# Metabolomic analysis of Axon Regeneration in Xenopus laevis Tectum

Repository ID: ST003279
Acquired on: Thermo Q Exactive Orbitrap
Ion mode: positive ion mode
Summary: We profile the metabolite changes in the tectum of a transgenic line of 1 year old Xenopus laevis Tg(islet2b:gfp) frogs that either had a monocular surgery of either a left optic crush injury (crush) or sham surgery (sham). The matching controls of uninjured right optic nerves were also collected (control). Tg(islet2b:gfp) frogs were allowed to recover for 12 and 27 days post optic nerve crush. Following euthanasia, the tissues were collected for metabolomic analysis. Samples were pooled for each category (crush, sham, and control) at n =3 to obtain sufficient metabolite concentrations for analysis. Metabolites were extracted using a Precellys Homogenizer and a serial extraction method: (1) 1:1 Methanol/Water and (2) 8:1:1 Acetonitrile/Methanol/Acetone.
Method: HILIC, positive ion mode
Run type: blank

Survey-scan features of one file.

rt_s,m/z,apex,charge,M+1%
172,330.3137,4.2e4,-,-
179,132.0027,1.1e5,-,-
179,285.3398,6.2e4,-,-
179,71.0734,4.8e4,-,-
179,169.1691,4.6e4,-,-
179,405.0511,4.5e4,-,-
179,200.1999,4.5e4,-,-
179,214.2517,4.4e4,-,-
179,118.0860,4.8e5,-,-
179,203.1744,4.7e5,1,10
179,273.1658,4.7e5,1,12
179,313.3195,4.6e5,1,21
179,82.0528,4.6e5,-,-
179,182.1895,4.5e5,1,11
179,305.1554,4.1e5,1,13
179,285.2886,4.1e5,1,21
179,193.1326,3.9e5,-,-
179,532.3817,3.9e5,1,26
179,132.1014,3.9e5,-,-
179,258.2778,3.9e5,1,15
179,250.2001,3.8e5,1,14
179,432.2781,3.6e5,1,24
179,299.3043,3.6e5,1,17
179,328.2312,3.5e5,-,-
179,195.1483,3.5e5,1,10
179,314.3036,3.5e5,1,16
179,261.1295,3.4e5,1,10
179,576.4076,3.4e5,1,33
179,308.2415,3.4e5,1,21
179,155.1171,3.4e5,-,-
179,196.2050,3.3e5,-,-
179,353.1434,3.3e5,1,27
179,296.2416,3.3e5,1,17
179,212.1482,3.2e5,-,-
179,318.2775,3.1e5,1,27
179,378.1961,3.0e5,1,22
179,488.3556,3.0e5,1,19
179,348.3242,2.9e5,1,24
179,337.1446,2.9e5,1,23
179,476.3041,2.8e5,1,24
